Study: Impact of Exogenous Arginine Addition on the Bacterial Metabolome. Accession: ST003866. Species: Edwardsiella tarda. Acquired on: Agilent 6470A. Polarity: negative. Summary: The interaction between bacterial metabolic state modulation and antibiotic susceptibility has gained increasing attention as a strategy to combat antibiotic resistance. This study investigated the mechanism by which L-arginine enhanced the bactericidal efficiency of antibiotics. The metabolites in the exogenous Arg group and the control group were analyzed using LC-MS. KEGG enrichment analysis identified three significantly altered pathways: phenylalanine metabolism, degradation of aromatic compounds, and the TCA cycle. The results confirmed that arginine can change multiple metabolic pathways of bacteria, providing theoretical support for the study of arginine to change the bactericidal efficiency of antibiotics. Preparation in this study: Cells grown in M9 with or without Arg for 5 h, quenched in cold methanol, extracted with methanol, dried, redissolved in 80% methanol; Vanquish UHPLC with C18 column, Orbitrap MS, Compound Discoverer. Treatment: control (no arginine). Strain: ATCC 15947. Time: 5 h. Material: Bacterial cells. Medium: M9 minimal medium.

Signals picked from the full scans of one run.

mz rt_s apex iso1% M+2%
523.228 397 1.4e6 - -
215.165 397 8.7e5 - -
173.117 397 8.6e5 - -
465.035 398 7.0e5 - -
531.027 399 1.3e6 - -
327.163 399 8.3e5 - -
409.199 399 7.0e5 - -
266.919 399 8.8e5 - -
528.992 399 7.3e5 - -
357.921 399 6.7e5 - -
486.982 399 6.4e5 - -
395.220 400 1.2e6 - -
344.979 400 8.2e5 - -
482.988 400 8.0e5 - -
505.030 400 7.1e5 - -
570.999 400 6.1e5 - -
377.158 400 1.5e6 - -
331.152 400 1.1e6 - -
310.072 400 9.6e5 - -
369.980 401 1.3e6 - -
529.010 401 1.3e6 - -
601.031 401 1.3e6 - -
321.074 401 8.6e5 - -
577.011 401 8.5e5 - -
506.988 401 8.4e5 - -
543.027 401 8.0e5 - -
525.036 401 7.8e5 - -
540.992 401 7.7e5 - -
538.994 401 7.5e5 - -
643.043 401 7.4e5 - -
253.087 402 2.6e6 - -
555.008 402 1.5e6 - -
456.017 402 1.1e6 - -
565.050 402 1.0e6 - -
394.975 402 8.9e5 - -
211.133 402 7.3e5 - -
453.035 402 6.6e5 - -
560.995 402 5.9e5 - -
194.987 402 5.6e5 - -
113.988 402 1.9e6 - -
521.005 402 1.5e6 - -
523.001 402 1.5e6 - -
517.010 402 1.5e6 - -
412.986 402 1.3e6 - -
511.020 402 1.3e6 - -
615.048 402 9.8e5 - -
583.000 402 9.7e5 - -
605.002 402 7.0e5 - -
557.004 402 6.6e5 - -
240.928 402 5.9e5 - -
221.154 403 3.5e6 - -
220.146 403 2.0e6 - -
429.150 403 1.1e6 - -
619.021 403 1.0e6 - -
629.026 403 1.0e6 - -
164.926 403 9.9e5 - -
361.163 404 5.1e6 23 -
239.128 404 4.7e6 - -
187.133 404 3.7e6 - -
195.138 404 3.4e6 - -
307.116 404 1.8e6 - -
213.066 404 1.5e6 - -
255.121 404 1.5e6 - -
447.166 404 1.6e6 - -
633.038 404 9.2e5 - -
311.056 404 8.5e5 - -
615.007 404 8.4e5 - -
533.023 404 7.3e5 - -
508.985 404 5.8e5 - -
368.184 405 1.7e6 - -
587.014 405 1.3e6 - -
549.017 405 1.1e6 - -
535.001 405 1.0e6 - -
524.998 405 9.2e5 - -
563.035 405 8.7e5 - -
661.032 405 7.9e5 - -
514.994 405 7.8e5 - -
651.027 405 7.2e5 - -
693.039 405 5.9e5 - -
431.197 405 1.9e6 - -
567.008 405 8.0e5 - -
499.184 405 6.9e5 - -
600.217 406 1.8e6 - -
545.044 406 6.8e5 - -
503.033 406 6.8e5 - -
559.000 406 6.2e5 - -
637.009 406 6.1e5 - -
474.981 406 5.8e5 - -
530.988 406 5.7e5 - -
484.268 406 5.6e5 - -
265.142 407 3.7e6 - -
495.236 407 1.5e6 - -
502.995 407 1.0e6 - -
333.129 407 9.6e5 - -
526.995 407 7.0e5 - -
210.076 407 1.5e6 - -
200.011 407 1.0e6 - -
251.165 407 9.1e5 - -
572.996 407 7.2e5 - -
459.202 408 2.3e6 - -
519.007 408 7.7e5 - -
242.176 408 9.2e5 - -
384.166 408 9.0e5 - -
599.013 409 5.6e5 - -
301.121 410 2.3e6 - -
402.893 410 6.8e5 - -
336.973 410 6.7e5 - -
609.017 410 6.2e5 - -
679.022 410 5.9e5 - -
227.165 410 3.5e6 - -
602.232 410 2.4e6 25 -
535.248 410 2.1e6 - -
468.262 410 2.0e6 - -
670.220 410 1.4e6 - -
566.182 410 8.4e5 - -
647.015 410 7.7e5 - -
494.988 410 6.2e5 - -
390.239 411 2.6e6 24 -
395.243 411 1.4e6 - -
564.167 411 6.5e5 - -
295.152 411 6.3e5 - -
193.951 411 5.6e5 - -
668.205 411 9.0e5 - -
334.906 411 8.8e5 - -
338.195 411 8.5e5 - -
497.252 412 2.3e6 24 -
309.076 412 9.3e5 - -
368.977 413 2.2e6 - -
482.252 413 1.0e6 - -
368.184 413 4.4e6 18 -
412.966 413 1.3e6 - -
291.160 413 9.8e5 - -
503.239 414 9.9e5 - -
436.171 414 8.3e5 - -
581.026 414 7.8e5 - -
513.246 414 7.4e5 - -
431.197 415 1.4e6 - -
258.150 416 2.5e6 - -
412.210 416 1.5e6 - -
524.216 416 6.0e5 - -
249.149 416 1.2e6 - -
603.236 416 7.0e5 - -
341.179 416 6.3e5 - -
224.092 416 5.6e5 - -
232.984 417 1.0e6 - -
114.989 417 8.3e5 - -
215.165 417 8.1e5 - -
187.133 417 7.0e5 - -
423.215 417 6.1e5 - -
503.203 418 3.1e6 24 -
267.102 418 1.5e6 - -
478.257 418 1.4e6 - -
508.267 418 8.9e5 - -
571.190 418 8.4e5 - -
353.113 419 4.6e6 17 -
267.196 419 2.1e6 - -
421.101 419 1.3e6 - -
443.082 419 1.2e6 - -
307.097 419 5.8e5 - -
198.931 420 2.3e6 - -
339.157 420 7.1e5 - -
283.191 420 5.2e6 17 -
112.987 420 4.0e6 - -
351.178 420 1.8e6 - -
345.031 420 1.1e6 - -
183.102 420 1.0e6 - -
283.110 421 2.1e6 - -
277.142 421 6.8e5 - -
421.236 422 2.3e6 25 -
374.906 422 1.0e6 - -
287.222 422 4.1e6 20 -
355.210 422 9.8e5 - -
146.996 422 6.4e5 - -
261.128 422 6.0e5 - -
310.931 423 4.3e6 - -
510.987 423 6.4e5 - -
505.218 423 4.6e6 22 -
451.283 423 3.0e6 25 -
301.121 423 2.6e6 - -
573.206 423 1.1e6 - -
641.193 423 6.6e5 - -
257.175 424 4.0e6 14 -
269.212 424 2.8e6 17 -
279.157 424 1.6e6 - -
222.076 424 1.2e6 - -
311.128 425 8.4e5 - -
112.980 425 6.1e5 - -
160.976 425 2.3e6 - -
113.006 425 9.7e5 - -
129.018 425 6.1e5 - -
306.919 426 1.7e6 - -
521.213 426 1.3e6 - -
213.149 426 4.8e6 12 -
281.136 426 1.8e6 - -
339.157 426 6.2e5 - -
238.931 427 1.6e6 - -
112.980 427 5.8e5 - -
436.254 428 1.6e6 28 -
241.180 428 1.5e6 - -
543.296 428 1.0e6 46 -
480.273 428 1.0e6 - -
251.201 428 5.7e5 - -
175.958 428 7.1e5 - -
293.139 428 5.8e5 - -
313.078 429 9.8e5 - -
377.003 430 1.0e6 - -
287.121 430 8.8e5 - -
394.199 430 6.9e5 - -
463.092 430 6.3e5 - -
327.217 431 1.1e6 - -
582.880 431 9.9e5 - -
463.108 431 7.8e5 - -
208.097 432 9.6e5 - -
600.261 432 1.7e6 - -
181.975 432 5.9e5 - -
243.196 432 5.6e5 - -
463.321 433 1.5e6 - -
263.144 433 6.2e5 - -
464.303 433 5.7e5 - -
418.974 433 1.1e6 - -
462.964 433 7.4e5 - -
113.008 435 7.8e5 - -
599.258 435 5.7e6 - -
115.821 435 1.9e6 - -
277.180 435 1.5e6 - -
288.085 435 1.5e6 - -
356.072 435 1.3e6 - -
735.234 435 1.1e6 33 -
334.090 435 1.0e6 - -
451.246 435 5.7e5 - -
173.925 436 1.1e6 - -
339.166 436 1.1e6 - -
267.233 436 8.5e5 - -
115.823 436 8.0e5 - -
667.246 436 2.4e6 29 -
282.981 436 5.7e5 - -
132.866 437 1.3e6 - -
521.240 437 1.0e6 - -
478.257 437 6.5e5 - -
563.208 437 5.6e5 - -
185.077 438 7.4e5 - -
112.979 438 5.9e5 - -
134.864 439 8.1e5 - -
308.915 439 5.8e5 - -
492.273 440 2.1e6 23 -
463.469 441 7.7e5 - -
452.922 441 5.0e6 - -
520.909 441 3.3e6 10 -
482.288 441 3.2e6 24 -
247.170 441 1.2e6 - -
317.951 441 1.0e6 - -
650.868 441 5.6e5 - -
277.144 442 1.8e6 16 -
239.067 442 9.1e5 - -
442.893 442 7.1e5 - -
329.175 442 8.4e5 - -
387.286 443 2.2e6 23 -
438.234 443 1.7e6 17 -
271.191 443 1.5e6 19 -
293.173 443 6.4e5 - -
385.938 443 6.4e5 - -
494.288 444 1.8e6 26 -
505.218 444 1.0e6 26 -
432.333 444 8.1e5 - -
265.159 445 5.8e5 - -
199.170 446 3.3e6 13 -
215.165 446 2.8e6 11 -
532.190 446 2.6e6 23 -
600.178 446 1.4e6 23 -
283.152 446 1.2e6 - -
508.267 446 1.1e6 27 -
668.166 446 6.1e5 - -
330.761 446 5.7e5 - -
328.764 446 5.7e5 - -
446.905 447 2.0e6 - -
514.893 447 1.4e6 - -
496.140 447 6.6e5 - -
454.174 447 5.6e5 - -
144.922 447 4.3e6 - -
267.196 447 1.6e6 21 -
549.331 447 6.4e5 - -
300.254 448 2.2e6 17 -
368.241 448 7.0e5 - -
378.918 449 3.6e6 - -
656.885 450 9.8e5 - -
427.210 451 1.2e6 20 -
311.222 451 1.2e6 19 -
588.897 452 1.9e6 - -
463.246 452 1.3e6 21 -
249.963 452 1.1e6 - -
362.940 452 6.8e5 - -
112.962 453 9.5e5 - -
269.212 453 4.7e6 19 -
337.199 453 1.3e6 - -
329.175 454 1.5e6 24 -
584.284 454 9.7e5 29 -
450.271 454 2.6e6 - -
453.262 454 2.0e6 28 -
269.154 454 1.4e6 20 -
574.201 454 8.2e5 - -
536.217 454 5.7e5 - -
552.219 455 4.3e6 24 -
284.223 455 2.4e6 19 -
642.189 455 9.4e5 25 -
620.207 455 6.7e5 - -
368.147 456 1.2e6 - -
384.143 456 1.2e6 16 -
532.190 457 2.8e6 21 -
465.262 457 1.7e6 - -
600.178 457 1.6e6 23 -
199.169 457 1.5e6 - -
668.166 457 7.9e5 - -
496.140 457 7.7e5 - -
454.174 457 6.5e5 - -
178.962 457 8.8e5 - -
112.980 458 5.8e5 - -
300.254 459 2.9e6 17 -
368.241 459 9.8e5 - -
508.229 459 9.6e5 - -
256.191 460 2.3e6 15 -
324.178 460 5.7e5 - -
522.156 461 3.7e6 31 10
105.558 461 3.1e6 - -
480.189 461 2.8e6 21 29
694.181 461 2.6e6 29 -
845.471 461 2.0e6 47 -
867.453 461 1.5e6 41 -
105.560 461 1.5e6 - -
552.189 461 1.1e6 - -
620.177 461 1.1e6 - -
548.177 461 9.7e5 - -
214.048 461 8.4e5 - -
576.164 461 7.2e5 39 -
830.157 461 6.6e5 - -
688.165 461 6.4e5 - -
935.440 461 5.9e5 46 -
105.808 461 5.8e5 - -
762.169 462 1.3e6 29 -
616.164 462 6.1e5 - -
478.256 463 7.9e5 - -
315.253 463 5.9e5 - -
479.016 463 5.6e5 - -
427.209 463 8.9e5 - -
423.250 463 5.8e5 - -
368.147 464 2.0e6 14 -
384.142 464 1.4e6 - -
285.207 464 9.5e5 - -
584.283 464 1.3e6 31 -
241.180 464 9.2e5 - -
113.007 464 6.7e5 - -
165.040 466 1.6e6 - -
158.977 468 2.3e6 - -
479.240 468 6.9e5 - -
339.215 468 1.6e6 18 -
451.282 469 2.4e6 25 -
521.213 469 1.2e6 26 -
478.218 470 9.2e5 - -
435.175 471 2.1e6 21 -
199.169 471 2.1e6 12 -
293.179 472 1.6e6 15 -
620.176 472 6.7e5 - -
105.558 472 4.3e6 - -
522.155 472 3.8e6 35 13
845.471 472 3.3e6 39 10
480.189 472 2.7e6 23 29
867.453 472 2.1e6 41 -
105.560 472 1.8e6 - -
762.169 472 1.1e6 31 -
548.177 472 9.4e5 - -
105.808 472 8.2e5 - -
935.440 472 8.0e5 47 -
830.156 472 6.8e5 - -
574.171 472 6.8e5 - -
295.097 472 6.2e5 - -
694.181 473 2.6e6 30 -
552.189 473 1.1e6 - -
196.037 473 1.1e6 - -
419.647 473 7.6e5 - -
576.163 473 7.2e5 - -
424.840 473 7.1e5 - -
889.496 473 7.0e5 41 -
512.790 473 6.3e5 43 -
616.165 473 6.0e5 - -
589.362 473 1.3e6 33 -
670.220 473 8.7e5 31 -
633.389 473 6.9e5 45 -
602.232 474 2.0e6 26 -
423.251 474 6.0e5 - -
379.189 478 1.7e6 19 -
276.160 478 1.4e6 17 -
397.138 480 3.5e6 21 -
385.127 480 1.3e6 18 -
478.257 480 9.3e5 25 -
453.115 480 9.0e5 - -
521.102 480 5.7e5 - -
411.215 481 7.7e5 - -
416.338 481 6.4e5 - -
478.218 481 8.7e5 25 -
521.213 482 8.4e5 - -
339.121 482 6.2e5 - -
